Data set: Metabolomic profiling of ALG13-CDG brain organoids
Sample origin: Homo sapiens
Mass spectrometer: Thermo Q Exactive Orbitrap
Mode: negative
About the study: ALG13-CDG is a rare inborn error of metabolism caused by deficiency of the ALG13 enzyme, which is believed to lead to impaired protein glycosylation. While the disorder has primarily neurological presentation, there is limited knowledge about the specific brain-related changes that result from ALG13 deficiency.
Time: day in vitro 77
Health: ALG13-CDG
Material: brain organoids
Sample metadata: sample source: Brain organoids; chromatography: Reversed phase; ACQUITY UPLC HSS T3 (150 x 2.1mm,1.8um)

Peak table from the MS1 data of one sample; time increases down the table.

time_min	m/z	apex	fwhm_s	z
30.85	638.275	5.3e5	15	1
30.87	115.921	1.6e7	2	-
30.88	409.343	8.9e5	35	1
30.88	519.381	5.4e5	16	1
30.88	393.294	5.0e5	8	-
30.89	225.197	5.1e5	16	-
30.92	227.202	1.1e7	11	1
30.93	442.365	6.5e5	10	1
30.94	130.944	9.6e6	2	-
30.96	318.243	8.6e6	10	1
30.97	353.269	1.0e6	18	1
30.97	312.254	5.1e5	20	-
31.01	448.318	3.6e6	12	1
31.01	388.296	2.8e6	10	1
31.01	455.349	9.3e5	15	-
31.05	469.402	5.7e5	12	1
31.07	397.307	1.7e6	11	1
31.08	130.944	1.2e7	16	-
31.08	339.301	2.5e6	10	1
31.09	346.286	9.1e5	66	-
31.09	1049.504	5.2e5	9	-
31.10	378.337	8.3e6	9	1
31.10	454.365	7.5e5	10	1
31.10	394.344	7.4e5	10	1
31.11	415.317	5.7e6	12	-
31.11	355.296	4.2e6	12	1
31.11	414.314	1.7e6	14	-
31.11	424.343	1.4e6	11	1
31.11	323.153	1.1e6	35	-
31.11	443.349	6.9e5	56	1
31.12	415.354	1.3e6	12	-
31.12	481.401	1.1e6	10	1
31.15	115.921	1.7e7	2	-
31.15	383.174	4.3e6	50	1
31.19	759.664	1.7e6	10	1
31.19	773.679	7.3e5	12	1
31.20	254.249	3.6e6	10	1
31.20	484.376	5.0e5	10	-
31.23	172.966	1.1e6	373	-
31.24	314.270	8.5e5	10	1
